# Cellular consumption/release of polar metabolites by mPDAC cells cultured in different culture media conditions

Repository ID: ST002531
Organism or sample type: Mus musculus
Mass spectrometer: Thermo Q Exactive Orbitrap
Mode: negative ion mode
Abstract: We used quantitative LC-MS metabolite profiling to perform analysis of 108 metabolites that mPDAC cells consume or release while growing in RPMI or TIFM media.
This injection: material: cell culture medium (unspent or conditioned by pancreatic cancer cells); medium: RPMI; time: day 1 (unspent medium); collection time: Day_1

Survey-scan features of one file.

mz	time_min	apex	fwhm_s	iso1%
332.984	11.42	1.0e5	11	-
96.974	11.42	9.0e4	18	-
454.842	11.42	5.5e4	17	-
96.975	11.42	4.1e4	18	-
137.016	11.42	3.7e4	10	-
668.019	11.42	3.5e4	11	-
198.919	11.42	3.3e4	31	-
91.023	11.42	2.3e4	31	-
423.934	11.42	2.2e4	43	-
208.206	11.42	2.2e4	7	-
423.164	11.42	2.1e4	24	-
234.003	11.44	2.8e4	10	-
283.051	11.44	2.7e4	6	-
574.801	11.44	2.6e4	15	-
384.523	11.44	2.2e4	78	-
523.382	11.44	1.9e4	21	-
115.004	11.46	1.3e5	13	-
356.930	11.46	7.6e4	11	-
242.992	11.46	4.4e4	15	-
94.993	11.46	2.7e4	17	-
159.498	11.46	2.1e4	11	-
159.617	11.46	2.0e4	40	-
312.984	11.48	1.5e5	12	-
74.024	11.48	8.0e4	11	-
532.844	11.48	5.6e4	24	-
133.010	11.48	3.1e4	11	-
464.148	11.48	2.3e4	15	-
498.849	11.48	2.2e4	15	-
353.892	11.48	2.2e4	19	-
469.206	11.48	2.1e4	12	-
396.845	11.48	1.9e4	15	-
137.024	11.50	2.0e5	6	-
137.034	11.50	1.7e5	11	15
276.963	11.50	1.4e5	11	-
434.867	11.50	5.9e4	17	-
137.045	11.50	4.6e4	10	-
137.011	11.50	4.5e4	12	-
256.919	11.50	4.3e4	17	-
258.952	11.50	2.5e4	12	-
308.971	11.50	2.3e4	8	-
272.949	11.50	2.0e4	7	-
222.064	11.50	1.9e4	11	-
394.849	11.52	2.1e5	16	-
320.970	11.52	1.7e5	11	-
319.974	11.52	4.2e4	12	-
398.948	11.52	4.1e4	11	-
96.985	11.52	4.1e4	17	-
163.026	11.52	3.9e4	24	-
299.017	11.52	3.8e4	12	-
280.912	11.52	3.0e4	29	-
753.661	11.52	2.0e4	77	-
412.860	11.54	8.3e4	17	-
325.079	11.54	5.5e4	10	-
428.881	11.54	4.6e4	12	-
396.995	11.54	3.3e4	7	-
378.889	11.54	3.1e4	15	-
390.962	11.54	2.6e4	15	-
438.856	11.54	2.1e4	10	-
205.054	11.54	2.1e4	13	-
137.987	11.54	1.9e4	31	-
374.875	11.54	1.9e4	12	-
392.860	11.56	1.4e5	16	-
296.059	11.56	9.3e4	12	-
274.874	11.56	7.2e4	22	-
256.912	11.56	6.6e4	19	-
336.890	11.56	6.3e4	27	-
316.879	11.56	5.1e4	16	-
358.889	11.56	4.8e4	17	-
472.827	11.56	4.8e4	12	-
159.559	11.56	3.9e4	17	-
310.995	11.56	3.6e4	24	-
388.973	11.56	3.5e4	22	-
356.864	11.56	3.4e4	18	-
238.912	11.56	3.3e4	36	-
394.036	11.56	3.3e4	11	-
418.976	11.56	2.5e4	6	-
256.238	11.56	2.2e4	57	-
668.502	11.56	2.0e4	7	-
324.083	11.56	1.8e4	7	-
236.904	11.58	1.8e5	18	-
318.981	11.58	1.6e5	22	-
241.003	11.58	1.4e5	28	-
255.915	11.58	1.1e5	17	-
315.882	11.58	8.7e4	16	-
165.021	11.58	8.0e4	64	-
396.959	11.58	5.5e4	13	-
296.871	11.58	4.8e4	12	-
283.032	11.58	4.6e4	13	-
285.021	11.58	4.5e4	10	-
434.817	11.58	3.2e4	11	-
198.993	11.58	3.0e4	12	-
352.852	11.58	2.3e4	17	-
159.031	11.58	1.9e4	14	-
159.619	11.58	1.9e4	19	-
478.848	11.58	1.9e4	18	-
452.828	11.58	1.8e4	12	-
410.870	11.60	1.7e5	13	17
374.850	11.60	1.2e5	16	15
355.013	11.60	1.0e5	14	-
470.838	11.60	5.3e4	13	-
